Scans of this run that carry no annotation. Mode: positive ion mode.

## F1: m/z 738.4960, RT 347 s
peaks:
  184.0728: 19
  554.4932: 9
  555.4968: 50
  597.4885: 100
  678.4882: 10
  679.4863: 91
  723.5390: 7
  724.5437: 6
  730.5367: 10

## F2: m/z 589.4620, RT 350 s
peaks:
  59.0626: 10
  589.4642: 100

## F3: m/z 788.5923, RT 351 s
peaks:
  184.0732: 14
  577.5188: 1
  603.5289: 18
  730.5382: 100
  788.5946: 50

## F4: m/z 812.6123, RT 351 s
peaks:
  184.0731: 16
  185.0799: 1
  186.0765: 1
  341.3065: 1
  385.2789: 1
  627.5295: 8
  671.5018: 18
  753.4911: 1
  753.5981: 1
  754.5411: 42
  754.6088: 1
  780.5565: 1
  794.6066: 24
  794.6739: 1
  795.5510: 1
  812.6115: 100

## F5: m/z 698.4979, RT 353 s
peaks:
  97.1089: 1
  109.0989: 1
  111.0470: 1
  119.0855: 11
  135.0807: 2
  252.2775: 1
  263.1374: 1
  264.2636: 2
  267.2653: 14
  369.3434: 4
  395.3186: 5
  413.3249: 45
  429.3695: 1
  476.2950: 1
  506.4992: 3
  515.4500: 1
  518.4839: 3
  529.3845: 23
  547.3962: 58
  638.1562: 2
  638.1757: 4
  638.2957: 2
  639.4390: 1
  639.4648: 1
  663.4824: 2
  680.5726: 2
  681.4750: 88
  698.5038: 100

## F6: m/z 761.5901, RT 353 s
peaks:
  184.0719: 30
  185.0774: 2
  576.5050: 1
  685.5604: 1
  701.3286: 1
  703.5762: 100
  756.5561: 1
  761.5820: 89

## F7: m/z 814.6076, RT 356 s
peaks:
  184.0727: 11
  629.5463: 2
  755.4672: 1
  756.5540: 100
  814.6042: 35

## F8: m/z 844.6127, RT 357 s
peaks:
  184.0717: 7
  184.0826: 2
  185.0835: 1
  264.2709: 9
  502.5108: 6
  520.4977: 4
  520.5242: 3
  756.5357: 1
  757.5558: 11
  757.5814: 4
  784.5852: 20
  785.4573: 3
  786.5861: 6
  786.6262: 8
  844.6072: 100

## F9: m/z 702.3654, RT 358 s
peaks:
  124.9989: 3
  184.0728: 100
  185.0764: 10
  371.0987: 2
  429.1033: 1
  685.5435: 3

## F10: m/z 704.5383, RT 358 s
peaks:
  86.0972: 3
  124.9996: 7
  166.0615: 1
  184.0723: 100
  185.0753: 43
  503.5013: 1
  627.4940: 1
  686.5675: 13
  702.3331: 6

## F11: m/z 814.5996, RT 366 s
peaks:
  184.0724: 13
  629.5383: 1
  673.5157: 2
  756.5549: 100
  796.6123: 2
  814.6008: 44

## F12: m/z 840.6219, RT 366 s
peaks:
  184.0737: 10
  782.5702: 100
  840.6226: 22

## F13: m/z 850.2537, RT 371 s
peaks:
  147.0655: 1
  207.0329: 1
  221.0845: 1
  223.0637: 4
  266.9979: 4
  281.0507: 10
  297.0827: 4
  341.0178: 10
  355.0703: 41
  371.1012: 34
  389.1120: 1
  415.0388: 2
  429.0888: 16
  445.1193: 22
  463.1282: 1
  503.1065: 7
  519.1378: 4
  577.1287: 3
  593.1572: 1
  799.1791: 1
  815.2127: 19
  847.5355: 1
  850.2521: 100

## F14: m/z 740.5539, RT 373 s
peaks:
  184.0734: 13
  599.5034: 65
  740.5466: 100

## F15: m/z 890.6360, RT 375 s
peaks:
  184.0726: 16
  478.3433: 1
  550.3206: 1
  551.3182: 1
  566.5515: 3
  613.5209: 1
  613.5455: 3
  613.5654: 1
  629.5476: 3
  630.5567: 13
  732.5660: 2
  806.5358: 2
  806.5602: 5
  806.6110: 2
  807.5731: 61
  830.4988: 2
  830.5326: 3
  832.5829: 100
  837.6742: 2
  872.6336: 7
  872.6904: 3
  873.5795: 1
  890.6481: 43

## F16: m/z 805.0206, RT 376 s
peaks:
  146.9831: 5
  184.0737: 100
  185.0753: 7
  186.0698: 3
  599.4913: 6
  599.5239: 4
  600.5206: 3
  621.4837: 33
  621.5366: 3
  622.4939: 11
  645.4969: 3
  717.5812: 7
  717.6113: 6
  745.4767: 35
  745.5141: 4
  746.4843: 28
  746.5629: 4
  781.5624: 6
  782.5666: 24
  783.5396: 3
  783.5540: 2
  783.5768: 8
  783.6021: 3
  784.5891: 18
  785.5959: 5
  802.5263: 7
  803.0495: 4
  805.0292: 10

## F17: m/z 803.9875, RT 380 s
peaks:
  86.0969: 2
  146.9804: 4
  184.0725: 45
  185.0760: 5
  313.2778: 3
  478.3319: 2
  489.2295: 2
  526.3292: 1
  548.3000: 1
  599.4996: 7
  619.4919: 2
  621.4836: 90
  744.5132: 2
  745.4768: 100
  758.5726: 10
  782.5745: 34
  783.5725: 37
  784.5235: 2
  784.5799: 14
  785.5928: 1
  801.9873: 3

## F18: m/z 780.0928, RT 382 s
peaks:
  146.9797: 9
  184.0728: 61
  185.0741: 5
  465.2392: 5
  575.5049: 18
  597.4833: 80
  721.4781: 99
  758.5679: 61
  759.5769: 100
  760.5774: 52

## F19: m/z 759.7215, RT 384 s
peaks:
  86.0971: 5
  124.9996: 12
  166.0626: 2
  184.0723: 100
  184.8559: 5
  184.9614: 6
  185.0745: 41
  496.3388: 3
  497.3421: 5
  503.3312: 2
  576.5034: 3
  757.1548: 19

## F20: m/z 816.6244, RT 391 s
peaks:
  184.0732: 14
  675.5368: 1
  758.5697: 100

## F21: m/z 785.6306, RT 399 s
peaks:
  86.0975: 4
  124.9996: 10
  184.0722: 100
  184.9605: 5
  185.0747: 39
  496.3390: 3
  497.3412: 3
  602.5220: 3
  783.0862: 19

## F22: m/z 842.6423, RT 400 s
peaks:
  184.0734: 10
  784.5860: 100
  842.6372: 22

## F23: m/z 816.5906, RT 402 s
peaks:
  184.0741: 17
  550.3256: 1
  758.5718: 30
  813.9935: 1
  816.5927: 100

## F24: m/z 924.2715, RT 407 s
peaks:
  207.0316: 1
  221.0857: 1
  223.0622: 2
  266.9995: 2
  281.0513: 5
  297.0821: 2
  341.0182: 8
  355.0703: 23
  371.1003: 22
  415.0336: 1
  429.0892: 20
  445.1187: 15
  503.1084: 3
  519.1354: 3
  577.1228: 1
  651.1429: 1
  667.1667: 1
  889.2339: 13
  921.3088: 1
  924.2705: 100

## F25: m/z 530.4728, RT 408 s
peaks:
  57.0721: 1
  109.1035: 1
  183.1731: 1
  239.2354: 1
  257.2126: 21
  285.2415: 12
  313.2737: 27
  341.3025: 1
  495.4380: 100
  513.4523: 5
  530.4760: 18

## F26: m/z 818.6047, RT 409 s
peaks:
  184.0732: 19
  760.5860: 35
  815.9938: 1
  818.6066: 100

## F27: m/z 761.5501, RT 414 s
peaks:
  86.0976: 4
  125.0000: 11
  166.0623: 2
  184.0727: 100
  184.8559: 3
  184.9615: 6
  185.0751: 39
  496.3392: 4
  497.3428: 5
  505.3478: 2
  578.5199: 3
  759.1624: 18

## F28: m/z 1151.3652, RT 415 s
peaks:
  184.0717: 6
  371.1023: 1
  372.0997: 1
  577.5140: 1
  599.5154: 4
  723.4835: 5
  758.5577: 3
  759.5950: 2
  760.5849: 80
  761.5895: 11
  774.6013: 2
  782.5688: 100
  783.5681: 7
  783.5961: 3
  784.5615: 2
  1151.3506: 56

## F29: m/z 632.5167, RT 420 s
peaks:
  121.1002: 1
  135.1161: 1
  161.1306: 1
  163.1462: 1
  173.1332: 1
  175.1483: 1
  243.2095: 3
  245.2245: 1
  261.2226: 6
  263.2348: 1
  317.2411: 1
  333.2449: 2
  335.2592: 20
  337.2731: 36
  339.2908: 3
  523.4414: 1
  523.4670: 1
  595.5983: 2
  597.4835: 100
  615.4991: 62
  632.5245: 76

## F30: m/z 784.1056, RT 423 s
peaks:
  184.0732: 100
  185.0763: 4

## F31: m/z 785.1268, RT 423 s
peaks:
  124.9997: 3
  184.0733: 100
  185.0768: 8
  760.5850: 3
  761.5912: 3
  782.5602: 4
  783.5685: 4

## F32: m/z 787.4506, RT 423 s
peaks:
  86.0980: 4
  125.0002: 10
  166.0628: 2
  184.0730: 100
  184.8563: 4
  184.9616: 6
  185.0753: 37
  503.3299: 2
  524.3688: 4
  525.3749: 5
  604.5378: 3
  785.0960: 20

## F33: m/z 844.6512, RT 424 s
peaks:
  184.0734: 11
  786.5993: 100
  844.6486: 24

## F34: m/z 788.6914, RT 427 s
peaks:
  86.0975: 3
  125.0001: 7
  184.0727: 100
  185.0757: 56
  186.0775: 31
  525.3741: 3
  526.3766: 2
  786.0934: 15

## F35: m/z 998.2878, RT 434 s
peaks:
  147.0667: 1
  207.0322: 1
  221.0845: 1
  223.0640: 2
  266.9993: 3
  281.0513: 8
  295.1034: 1
  297.0823: 2
  341.0187: 9
  355.0709: 25
  371.1024: 27
  415.0358: 1
  429.0894: 21
  445.1209: 18
  503.1081: 10
  519.1388: 4
  577.1263: 1
  593.1593: 1
  651.1461: 1
  725.1655: 1
  741.2020: 1
  947.2235: 1
  963.2550: 17
  995.1075: 1
  998.2897: 100

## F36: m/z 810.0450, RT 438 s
peaks:
  125.0005: 2
  184.0733: 100
  185.0763: 1
  524.3745: 1
  626.5149: 3
  627.5385: 1
  750.5241: 3
  752.5402: 1
  807.6383: 2
  808.0139: 2

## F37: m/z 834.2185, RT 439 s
peaks:
  146.9812: 2
  184.0729: 27
  223.0628: 3
  266.9972: 3
  281.0508: 6
  341.0184: 7
  355.0687: 24
  371.1015: 29
  429.0876: 11
  445.1194: 16
  629.5491: 8
  651.5327: 45
  775.5231: 55
  834.2188: 100

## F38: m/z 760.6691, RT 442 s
peaks:
  86.0976: 3
  125.0000: 7
  166.0619: 1
  184.0730: 100
  185.0759: 38
  683.5598: 1
  742.6302: 14
  758.2128: 9

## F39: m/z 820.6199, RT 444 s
peaks:
  184.0733: 17
  762.5997: 19
  818.0034: 1
  820.6196: 100

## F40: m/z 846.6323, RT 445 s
peaks:
  184.0731: 13
  759.6299: 1
  787.5979: 2
  788.6091: 17
  846.6371: 100

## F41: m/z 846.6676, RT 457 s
peaks:
  184.0732: 14
  788.6144: 100

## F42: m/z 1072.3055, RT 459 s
peaks:
  147.0648: 1
  207.0321: 1
  221.0835: 2
  223.0632: 2
  266.9985: 3
  281.0506: 9
  295.1031: 1
  297.0814: 2
  341.0176: 9
  355.0697: 29
  369.1214: 1
  371.1011: 32
  415.0354: 2
  429.0886: 22
  445.1198: 25
  503.1075: 13
  519.1373: 6
  577.1254: 4
  593.1551: 1
  667.1769: 1
  741.1978: 1
  799.1827: 2
  815.2118: 2
  1021.2388: 2
  1037.2709: 27
  1068.8843: 1
  1072.3059: 100

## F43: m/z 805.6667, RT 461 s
peaks:
  143.1164: 1
  143.1540: 2
  184.0732: 21
  185.0746: 1
  388.2840: 1
  643.6284: 1
  746.4592: 1
  746.5021: 1
  746.5878: 1
  747.6025: 2
  788.6204: 1
  789.6196: 1
  795.6297: 1
  796.6172: 1
  800.6650: 1
  805.6759: 100

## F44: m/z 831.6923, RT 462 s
peaks:
  184.0732: 21
  773.6454: 17
  813.6950: 1
  831.6935: 100

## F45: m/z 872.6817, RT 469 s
peaks:
  184.0726: 14
  813.5734: 1
  814.6328: 100

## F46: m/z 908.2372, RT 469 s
peaks:
  207.0337: 1
  223.0655: 2
  266.9986: 2
  281.0517: 5
  297.0843: 2
  299.0606: 1
  341.0186: 6
  355.0702: 19
  371.1011: 21
  415.0370: 1
  429.0894: 10
  445.1187: 14
  503.1068: 2
  519.1413: 2
  521.1161: 1
  908.2402: 100

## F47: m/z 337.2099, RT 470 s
peaks:
  59.0630: 100
  151.0226: 2
  279.0963: 7
  320.1868: 2
  337.2105: 61

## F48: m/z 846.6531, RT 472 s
peaks:
  184.0734: 15
  185.0776: 1
  787.5658: 3
  787.6666: 3
  788.6461: 100
  846.6440: 62

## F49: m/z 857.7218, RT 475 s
peaks:
  184.0725: 15
  386.2783: 1
  472.3647: 2
  798.6448: 3
  799.6597: 100

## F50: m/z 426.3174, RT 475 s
peaks:
  162.9429: 14
  264.2654: 11
  391.3495: 9
  417.3078: 12
  426.3118: 100

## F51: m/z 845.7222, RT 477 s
peaks:
  184.0726: 16
  787.5853: 3
  787.6662: 100

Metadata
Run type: standard
Material: pooled human plasma standard
Method: QTOF positive mode
Dataset: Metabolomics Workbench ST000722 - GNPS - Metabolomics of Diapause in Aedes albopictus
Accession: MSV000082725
